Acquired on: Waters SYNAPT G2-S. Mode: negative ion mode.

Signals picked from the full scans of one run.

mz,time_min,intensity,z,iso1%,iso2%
507.770,13.84,2.3e2,-,-,-
501.855,13.84,2.2e2,-,-,-
260.860,13.84,2.1e2,-,-,-
452.805,13.84,2.1e2,-,-,-
197.893,13.84,1.9e2,-,-,-
356.826,13.90,2.1e3,1,16,-
492.797,13.90,1.0e3,-,-,-
163.940,13.90,8.9e2,-,-,-
294.826,13.90,7.4e2,-,-,-
350.853,13.90,7.1e2,-,-,-
556.807,13.90,5.7e2,-,-,-
414.756,13.90,5.7e2,-,-,-
241.898,13.90,5.4e2,-,-,-
482.804,13.90,5.2e2,-,-,-
285.906,13.90,5.0e2,-,-,-
418.839,13.90,5.0e2,-,-,-
191.935,13.90,4.4e2,-,-,-
394.884,13.90,4.3e2,-,-,-
152.922,13.90,3.5e2,-,-,-
190.873,13.90,3.2e2,-,-,-
542.775,13.90,2.7e2,-,-,-
486.824,13.90,2.5e2,-,-,-
560.779,13.90,2.0e2,-,-,-
228.891,13.90,2.0e2,-,-,-
476.828,13.90,2.0e2,-,-,-
465.806,13.90,1.8e2,-,-,-
307.852,13.96,8.6e2,-,-,-
237.906,13.96,7.1e2,-,-,-
446.900,13.96,4.0e2,-,-,-
273.888,13.96,3.5e2,-,-,-
495.733,13.96,3.0e2,-,-,-
502.787,13.96,2.6e2,-,-,-
342.821,13.96,2.6e2,-,-,-
367.857,13.96,2.1e2,-,-,-
361.806,13.96,1.9e2,-,-,-
243.878,14.04,2.2e3,-,-,-
233.929,14.04,5.6e2,-,-,-
241.881,14.04,4.8e2,-,-,-
354.831,14.04,3.6e2,-,-,-
595.688,14.04,2.9e2,-,-,-
576.745,14.04,2.7e2,-,-,-
388.796,14.04,2.6e2,-,-,-
575.749,14.04,1.8e2,-,-,-
240.902,14.09,1.3e3,-,-,-
428.789,14.09,5.7e2,-,-,-
335.886,14.09,4.9e2,-,-,-
196.913,14.09,3.9e2,-,-,-
376.872,14.09,2.7e2,-,-,-
497.810,14.09,2.5e2,-,-,-
291.881,14.17,7.0e2,-,-,-
459.822,14.17,5.7e2,-,-,-
359.865,14.17,5.2e2,-,-,-
533.824,14.17,5.1e2,-,-,-
478.764,14.17,4.3e2,-,-,-
205.932,14.17,3.4e2,-,-,-
159.892,14.17,3.3e2,-,-,-
624.791,14.17,3.0e2,-,-,-
443.824,14.17,2.4e2,-,-,-
421.804,14.23,3.0e2,-,-,-
506.763,14.23,3.0e2,-,-,-
507.798,14.23,2.8e2,-,-,-
437.846,14.23,2.1e2,-,-,-
261.888,14.31,1.4e2,-,-,-
588.884,14.37,3.7e2,-,-,-
611.798,14.37,2.7e2,-,-,-
392.839,14.37,1.8e2,-,-,-
601.809,14.42,2.8e2,-,-,-
180.912,14.50,3.6e2,-,-,-
650.850,14.56,2.0e2,-,-,-
260.915,14.56,1.4e2,-,-,-
237.869,14.64,2.0e2,-,-,-
